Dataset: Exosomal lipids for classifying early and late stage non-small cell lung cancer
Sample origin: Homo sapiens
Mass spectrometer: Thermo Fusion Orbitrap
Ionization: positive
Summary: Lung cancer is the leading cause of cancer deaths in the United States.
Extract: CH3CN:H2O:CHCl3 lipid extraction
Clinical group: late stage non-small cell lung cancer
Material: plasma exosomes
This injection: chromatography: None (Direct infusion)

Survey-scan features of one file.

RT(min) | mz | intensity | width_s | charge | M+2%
1.05 | 647.574 | 1.1e5 | 204 | - | -
1.23 | 670.640 | 1.2e5 | 129 | - | -
1.23 | 278.186 | 1.1e5 | 27 | - | -
1.32 | 548.504 | 3.7e5 | 204 | 1 | -
1.32 | 287.277 | 2.7e5 | 215 | - | -
1.32 | 768.590 | 1.7e5 | 194 | - | -
1.32 | 852.801 | 1.3e5 | 188 | - | -
1.32 | 246.206 | 1.2e5 | 199 | - | -
1.32 | 538.431 | 1.0e5 | 43 | - | -
1.41 | 393.755 | 1.6e5 | 199 | - | -
1.41 | 282.279 | 1.5e5 | 129 | - | -
1.76 | 464.143 | 1.1e5 | 48 | - | -
1.76 | 696.607 | 9.7e4 | 97 | - | -
1.85 | 463.146 | 1.9e5 | 204 | - | -
1.85 | 688.551 | 1.6e5 | 183 | - | -
1.85 | 377.301 | 1.6e5 | 172 | - | -
1.94 | 243.685 | 9.9e4 | 32 | - | -
1.94 | 261.185 | 9.6e4 | 113 | - | -
1.94 | 537.165 | 8.6e4 | 59 | - | -
1.94 | 446.120 | 8.4e4 | 27 | - | -
2.21 | 220.146 | 1.3e5 | 161 | - | -
2.21 | 427.251 | 1.2e5 | 118 | - | -
2.21 | 585.428 | 1.1e5 | 43 | - | -
2.21 | 987.930 | 9.7e4 | 27 | - | -
2.21 | 593.489 | 9.5e4 | 32 | - | -
2.21 | 315.309 | 8.4e4 | 59 | - | -
2.39 | 711.548 | 9.9e4 | 108 | - | -
2.39 | 518.322 | 9.4e4 | 65 | - | -
2.48 | 702.413 | 1.8e5 | 199 | - | -
2.48 | 417.231 | 8.9e4 | 38 | - | -
2.48 | 362.298 | 8.6e4 | 38 | - | -
2.48 | 322.212 | 8.0e4 | 54 | - | -
2.57 | 759.638 | 9.5e4 | 113 | - | -
2.57 | 402.233 | 8.5e4 | 59 | - | -
2.57 | 796.621 | 8.3e4 | 22 | - | -
2.66 | 226.951 | 5.9e5 | 188 | - | -
2.66 | 566.889 | 5.0e5 | 81 | - | -
2.66 | 430.914 | 4.9e5 | 97 | - | -
2.66 | 498.901 | 4.8e5 | 75 | - | -
2.66 | 362.926 | 3.2e5 | 91 | - | -
2.66 | 634.876 | 2.9e5 | 81 | - | -
2.66 | 235.206 | 1.4e5 | 188 | - | -
2.66 | 294.939 | 1.3e5 | 102 | - | -
2.66 | 270.978 | 1.0e5 | 32 | - | -
2.66 | 895.715 | 9.6e4 | 81 | - | -
2.66 | 770.851 | 9.3e4 | 38 | - | -
2.66 | 607.391 | 8.5e4 | 32 | - | -
2.75 | 345.238 | 9.2e4 | 108 | - | -
2.75 | 304.248 | 8.2e4 | 43 | - | -
2.84 | 354.337 | 4.2e5 | 54 | - | -
2.84 | 352.321 | 1.4e5 | 129 | - | -
2.84 | 610.184 | 9.6e4 | 161 | - | -
2.93 | 498.804 | 1.9e5 | 204 | - | -
2.93 | 614.572 | 1.2e5 | 65 | - | -
2.93 | 502.316 | 1.1e5 | 86 | - | -
3.11 | 766.575 | 1.3e5 | 151 | - | -
3.20 | 642.603 | 1.2e5 | 86 | - | -
3.20 | 896.770 | 9.7e4 | 102 | - | -
3.29 | 677.685 | 1.8e5 | 210 | - | -
3.29 | 695.574 | 1.5e5 | 91 | - | -
3.29 | 583.470 | 1.5e5 | 161 | - | -
3.29 | 794.606 | 1.4e5 | 204 | - | -
3.29 | 569.461 | 1.3e5 | 161 | - | -
3.29 | 719.649 | 1.0e5 | 118 | - | -
3.38 | 786.601 | 2.6e6 | 204 | - | -
3.38 | 876.802 | 9.9e5 | 188 | - | -
3.38 | 850.786 | 6.9e5 | 70 | - | -
3.38 | 485.359 | 6.5e5 | 215 | - | -
3.38 | 697.658 | 3.1e5 | 156 | - | -
3.38 | 430.265 | 2.3e5 | 97 | - | -
3.38 | 585.375 | 1.8e5 | 188 | - | -
3.38 | 696.438 | 1.8e5 | 97 | - | -
3.38 | 284.258 | 1.8e5 | 135 | - | -
3.38 | 470.296 | 1.7e5 | 108 | - | -
3.38 | 1195.821 | 1.7e5 | 194 | - | -
3.38 | 646.401 | 1.6e5 | 108 | - | -
3.38 | 626.484 | 1.6e5 | 183 | - | -
3.38 | 221.117 | 1.5e5 | 183 | - | -
3.38 | 881.757 | 1.5e5 | 161 | - | -
3.38 | 652.418 | 1.5e5 | 172 | - | -
3.38 | 879.741 | 1.5e5 | 172 | - | -
3.38 | 986.926 | 1.5e5 | 156 | - | -
3.38 | 785.653 | 1.5e5 | 199 | - | -
3.38 | 723.588 | 1.4e5 | 140 | - | -
3.38 | 582.458 | 1.3e5 | 194 | - | -
3.38 | 723.601 | 1.3e5 | 118 | - | -
3.38 | 376.233 | 1.2e5 | 199 | - | -
3.38 | 504.328 | 1.2e5 | 48 | - | -
3.38 | 505.322 | 1.2e5 | 172 | - | -
3.38 | 373.098 | 1.1e5 | 178 | - | -
3.38 | 684.203 | 1.1e5 | 161 | - | -
3.38 | 209.154 | 1.1e5 | 70 | - | -
3.38 | 683.490 | 9.9e4 | 145 | - | -
3.38 | 601.397 | 9.7e4 | 27 | - | -
3.38 | 574.286 | 9.4e4 | 32 | - | -
3.47 | 518.317 | 2.4e5 | 102 | - | -
3.47 | 862.684 | 2.3e5 | 91 | - | -
3.47 | 555.364 | 1.8e5 | 183 | - | -
3.47 | 811.669 | 1.8e5 | 156 | - | -
3.47 | 473.286 | 1.7e5 | 199 | - | -
